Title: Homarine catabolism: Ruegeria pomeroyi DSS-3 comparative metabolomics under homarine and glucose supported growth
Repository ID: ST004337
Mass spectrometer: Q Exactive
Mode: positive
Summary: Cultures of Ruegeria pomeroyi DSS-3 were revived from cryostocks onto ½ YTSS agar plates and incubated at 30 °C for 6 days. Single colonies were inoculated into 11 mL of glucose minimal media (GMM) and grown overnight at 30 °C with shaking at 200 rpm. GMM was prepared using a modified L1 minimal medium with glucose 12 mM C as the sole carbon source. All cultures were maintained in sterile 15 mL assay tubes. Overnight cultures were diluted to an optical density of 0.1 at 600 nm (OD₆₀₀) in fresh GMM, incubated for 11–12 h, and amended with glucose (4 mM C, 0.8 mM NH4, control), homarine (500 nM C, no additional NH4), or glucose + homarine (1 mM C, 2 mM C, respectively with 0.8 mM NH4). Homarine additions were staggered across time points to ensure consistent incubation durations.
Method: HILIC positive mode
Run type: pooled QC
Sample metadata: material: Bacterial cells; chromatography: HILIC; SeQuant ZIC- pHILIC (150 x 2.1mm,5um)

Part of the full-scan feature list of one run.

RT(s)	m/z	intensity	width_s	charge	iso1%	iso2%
743	131.0816	2.1e4	2	-	-	-
743	162.0760	2.0e4	1	-	-	-
743	99.0921	2.0e4	1	-	-	-
743	145.0971	2.0e4	2	-	-	-
743	103.0869	5.2e4	1	-	-	-
743	171.0763	4.2e4	1	-	-	-
743	117.0661	4.1e4	1	-	-	-
743	158.1175	2.7e4	1	-	-	-
746	474.8933	2.0e4	38	-	-	-
747	141.0004	4.2e4	43	-	-	-
747	214.1069	7.0e4	10	1	12	-
747	299.1211	1.2e5	9	-	-	-
747	97.9917	1.1e5	47	-	-	-
747	93.0407	1.8e4	43	-	-	-
749	321.1031	3.2e4	10	-	-	-
749	84.0813	1.9e4	13	-	-	-
750	140.0372	2.0e4	39	-	-	-
752	356.8801	3.3e4	14	-	-	-
756	180.0865	3.7e4	11	-	-	-
759	400.1479	2.8e4	16	-	-	-
760	399.1274	4.3e4	13	-	-	-
761	434.1371	2.1e4	13	-	-	-
762	462.1230	3.3e4	14	-	-	-
762	588.2332	1.9e4	13	-	-	-
762	731.3019	5.0e4	10	-	-	-
762	393.1193	9.6e4	12	-	-	-
762	102.1281	5.9e4	18	-	-	-
763	371.1865	5.0e4	10	-	-	-
763	461.1283	3.4e4	14	-	-	-
764	87.0922	1.2e5	1	-	-	-
764	141.0737	1.0e5	1	-	-	-
764	111.0919	6.7e4	1	-	-	-
764	97.0764	5.8e4	1	-	-	-
764	161.0920	4.3e4	1	-	-	-
764	144.0654	3.6e4	1	-	-	-
764	181.0112	3.4e4	1	-	-	-
764	117.1024	3.3e4	1	-	-	-
764	124.1003	2.5e4	2	-	-	-
764	129.1023	2.1e4	2	-	-	-
765	291.1185	2.2e4	9	-	-	-
766	324.0589	2.4e4	11	-	-	-
767	112.0508	4.3e4	29	-	-	-
770	75.0559	6.9e4	38	-	-	-
772	178.9926	9.0e4	9	-	-	-
772	200.9746	2.3e4	8	-	-	-
775	138.0912	4.5e4	7	-	-	-
776	506.0988	3.8e4	14	-	-	-
776	484.1166	9.5e4	15	1	19	-
776	97.9917	1.1e5	18	-	-	-
776	428.0365	4.5e4	20	-	-	-
778	198.9647	2.9e4	9	-	-	-
782	138.0912	4.4e4	4	1	14	-
783	60.0581	1.2e5	4	1	6	-
783	105.0427	9.0e4	13	-	-	-
783	278.9029	7.5e4	59	-	-	-
783	400.8872	3.9e4	49	-	-	-
783	427.0951	2.6e4	13	-	-	-
783	250.1776	2.3e4	92	-	-	-
783	60.0674	2.1e4	2	-	-	-
783	252.0453	1.8e4	76	-	-	-
786	313.0292	1.7e4	11	-	-	-
787	140.9589	4.0e4	53	-	-	-
787	218.9363	4.9e4	59	-	-	-
787	84.0579	1.8e4	38	-	-	-
787	219.0052	1.8e4	11	-	-	-
789	138.0912	4.3e4	1	-	-	-
789	95.0244	6.7e4	321	-	-	-
790	138.0912	4.8e4	5	-	-	-
792	102.1281	6.2e4	67	-	-	-
792	240.9181	2.2e4	51	-	-	-
792	294.8768	1.9e4	46	-	-	-
792	300.8848	2.4e4	43	-	-	-
793	203.9555	2.5e4	50	-	-	-
794	78.9563	3.5e4	59	-	-	-
795	107.9671	4.8e4	56	-	-	-
795	144.9274	9.0e4	55	-	-	-
796	164.0668	7.9e4	101	-	-	-
797	111.0919	1.2e5	1	-	-	-
797	97.0764	1.2e5	1	-	-	-
797	84.0449	1.1e5	1	-	-	-
797	126.1027	7.3e4	1	-	-	-
797	161.0920	6.0e4	1	-	-	-
797	103.0869	5.4e4	1	-	-	-
797	144.0654	5.3e4	1	-	-	-
797	117.1024	4.9e4	1	-	-	-
797	138.0912	4.5e4	4	-	-	-
797	181.0112	3.8e4	1	-	-	-
797	115.0868	3.8e4	1	-	-	-
797	117.0661	3.6e4	1	-	-	-
797	129.1023	3.2e4	2	-	-	-
797	127.0866	3.0e4	2	-	-	-
797	109.0763	3.0e4	1	-	-	-
797	192.0242	2.9e4	1	-	-	-
797	156.9905	2.9e4	1	-	-	-
797	140.0818	2.7e4	1	-	-	-
797	126.0663	2.7e4	1	-	-	-
797	124.1002	2.6e4	2	-	-	-
797	100.0509	2.5e4	1	-	-	-
797	112.0871	2.5e4	2	-	-	-
797	143.0814	2.1e4	1	-	-	-
797	99.0921	2.0e4	1	-	-	-
797	128.0819	1.9e4	1	-	-	-
797	202.9215	2.4e4	50	-	-	-
798	62.9824	8.3e4	34	-	-	-
799	123.0404	5.5e4	134	-	-	-
799	138.0912	4.7e4	2	-	-	-
799	147.0763	4.5e4	1	-	-	-
799	73.0767	3.9e4	1	-	-	-
799	161.0920	3.6e4	1	-	-	-
799	153.0903	3.0e4	1	-	-	-
799	80.9484	2.6e4	1	-	-	-
799	141.0737	2.5e4	2	-	-	-
800	180.1090	1.9e4	34	-	-	-
801	197.1222	2.9e4	48	-	-	-
802	62.9824	7.1e4	27	-	-	-
802	162.9289	2.0e4	53	-	-	-
803	138.0912	4.9e4	3	-	-	-
803	168.9459	2.9e4	49	-	-	-
804	97.9917	1.2e5	55	-	-	-
805	138.0912	4.5e4	2	-	-	-
806	138.0913	4.5e4	3	1	15	-
809	138.0912	4.2e4	2	-	-	-
809	370.0536	2.9e4	13	-	-	-
810	88.0762	8.3e4	125	-	-	-
810	469.0097	2.5e4	15	-	-	-
811	413.0139	2.3e4	14	-	-	-
812	391.0320	7.7e4	15	-	-	-
812	217.9696	5.8e4	9	-	-	-
812	447.0275	2.4e4	13	-	-	-
813	157.0418	2.8e4	13	-	-	-
814	261.0369	2.1e4	10	-	-	-
814	277.1031	9.4e4	10	1	12	-
814	243.0263	1.8e4	10	-	-	-
815	299.0848	2.4e4	9	-	-	-
816	283.0187	6.2e4	13	-	-	-
816	127.0390	2.7e4	13	-	-	-
816	360.9959	2.3e4	13	-	-	-
816	225.0157	3.1e4	11	-	-	-
816	305.0006	2.4e4	11	-	-	-
817	278.0633	3.3e4	12	-	-	-
818	98.9845	2.4e4	17	-	-	-
820	138.0912	4.8e4	9	1	10	-
820	140.0211	2.1e4	94	-	-	-
823	138.0912	4.3e4	2	-	-	-
823	263.0872	1.9e4	10	-	-	-
824	508.0029	3.6e4	20	-	-	-
824	157.0284	1.7e4	78	-	-	-
826	180.8942	4.9e4	10	-	-	-
827	284.8695	2.7e4	6	-	-	-
828	340.0806	3.9e4	9	-	-	-
828	240.9564	2.8e4	9	-	-	-
829	158.9124	4.7e4	11	-	-	-
829	382.8367	3.6e4	7	-	-	-
829	183.9650	8.3e4	14	-	-	-
829	340.8648	2.0e4	10	-	-	-
829	338.9237	1.8e4	9	-	-	-
829	398.8113	2.1e4	7	-	-	-
830	278.8615	5.4e4	8	-	-	-
830	138.0912	4.4e4	6	-	-	-
830	377.8815	1.7e4	8	-	-	-
830	220.9157	5.0e4	14	-	-	-
831	257.9322	6.4e4	11	-	-	-
832	372.9260	2.4e4	11	-	-	-
833	487.9201	1.8e4	10	-	-	-
833	105.0450	1.9e4	125	-	-	-
834	138.0912	4.6e4	4	1	12	-
836	138.0912	4.9e4	2	-	-	-
837	138.0912	5.1e4	25	-	-	-
838	277.1028	9.7e4	9	-	-	-
839	669.0786	7.2e4	10	1	27	49
839	191.1024	5.4e4	11	1	10	-
839	259.0917	1.9e4	8	-	-	-
839	674.0730	2.5e4	12	1	34	-
840	615.1556	2.8e4	9	1	26	-
840	215.0807	8.0e4	13	-	-	-
840	115.1232	3.2e4	112	-	-	-
841	97.0764	4.0e4	2	-	-	-
841	84.0449	3.8e4	2	-	-	-
841	141.0737	3.1e4	1	-	-	-
841	290.2686	1.9e4	33	-	-	-
841	144.0654	1.7e4	1	-	-	-
841	73.0767	6.4e4	1	-	-	-
841	85.0765	4.2e4	2	-	-	-
841	69.0454	3.8e4	1	-	-	-
841	161.0920	3.5e4	1	-	-	-
841	111.0919	3.4e4	2	-	-	-
841	117.0660	2.3e4	1	-	-	-
841	115.0868	2.1e4	1	-	-	-
841	117.1024	2.1e4	1	-	-	-
841	128.0707	2.7e4	27	-	-	-
842	177.0450	1.7e4	8	-	-	-
843	711.1263	6.9e4	12	1	32	-
844	767.0458	1.9e4	9	1	32	74
845	103.0869	4.3e4	1	-	-	-
845	73.0766	3.7e4	1	-	-	-
845	102.0665	3.0e4	2	-	-	-
845	117.1024	2.9e4	1	-	-	-
845	161.0920	2.9e4	3	-	-	-
845	147.0762	2.5e4	2	-	-	-
845	210.0581	2.1e4	9	-	-	-
